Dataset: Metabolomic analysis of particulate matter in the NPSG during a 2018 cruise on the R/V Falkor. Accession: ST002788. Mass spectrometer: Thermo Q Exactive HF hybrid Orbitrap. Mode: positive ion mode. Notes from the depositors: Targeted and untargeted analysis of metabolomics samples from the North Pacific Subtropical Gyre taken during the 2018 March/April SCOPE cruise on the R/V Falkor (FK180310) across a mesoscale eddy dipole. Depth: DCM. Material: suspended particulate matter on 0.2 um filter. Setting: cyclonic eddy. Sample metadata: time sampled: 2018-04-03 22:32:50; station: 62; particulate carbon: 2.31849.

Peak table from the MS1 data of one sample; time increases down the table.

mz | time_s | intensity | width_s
236.149 | 1028 | 3.4e4 | 81
242.139 | 1031 | 3.1e4 | 112
154.123 | 1033 | 3.4e4 | 62
346.186 | 1035 | 3.2e4 | 7
239.022 | 1036 | 6.4e4 | 127
183.029 | 1038 | 1.0e5 | 217
225.021 | 1038 | 8.1e4 | 228
327.180 | 1038 | 3.1e4 | 16
143.030 | 1039 | 3.4e4 | 56
112.062 | 1039 | 3.2e4 | 8
249.185 | 1044 | 4.2e4 | 267
231.983 | 1045 | 6.8e4 | 125
171.959 | 1045 | 4.3e4 | 166
207.138 | 1045 | 3.3e4 | 21
257.933 | 1047 | 6.2e4 | 18
117.103 | 1047 | 3.2e4 | 7
241.019 | 1047 | 3.1e4 | 33
199.006 | 1048 | 3.6e4 | 121
285.133 | 1051 | 3.1e4 | 21
212.939 | 1052 | 3.5e4 | 108
210.113 | 1056 | 3.2e4 | 42
178.123 | 1058 | 3.2e4 | 101
173.993 | 1060 | 3.7e4 | 167
313.000 | 1061 | 6.6e4 | 178
223.987 | 1061 | 3.7e4 | 151
345.916 | 1062 | 3.2e4 | 17
155.982 | 1064 | 1.8e5 | 219
130.933 | 1064 | 3.5e4 | 138
350.181 | 1064 | 3.3e4 | 31
237.987 | 1066 | 9.3e4 | 127
221.023 | 1066 | 4.3e4 | 173
158.015 | 1071 | 6.6e4 | 241
154.948 | 1071 | 4.5e4 | 142
239.985 | 1071 | 3.7e4 | 127
73.532 | 1072 | 3.4e4 | 16
238.988 | 1075 | 3.7e4 | 127
180.045 | 1078 | 1.5e5 | 326
142.054 | 1078 | 7.3e4 | 328
239.964 | 1082 | 3.2e4 | 89
198.008 | 1086 | 3.1e4 | 106
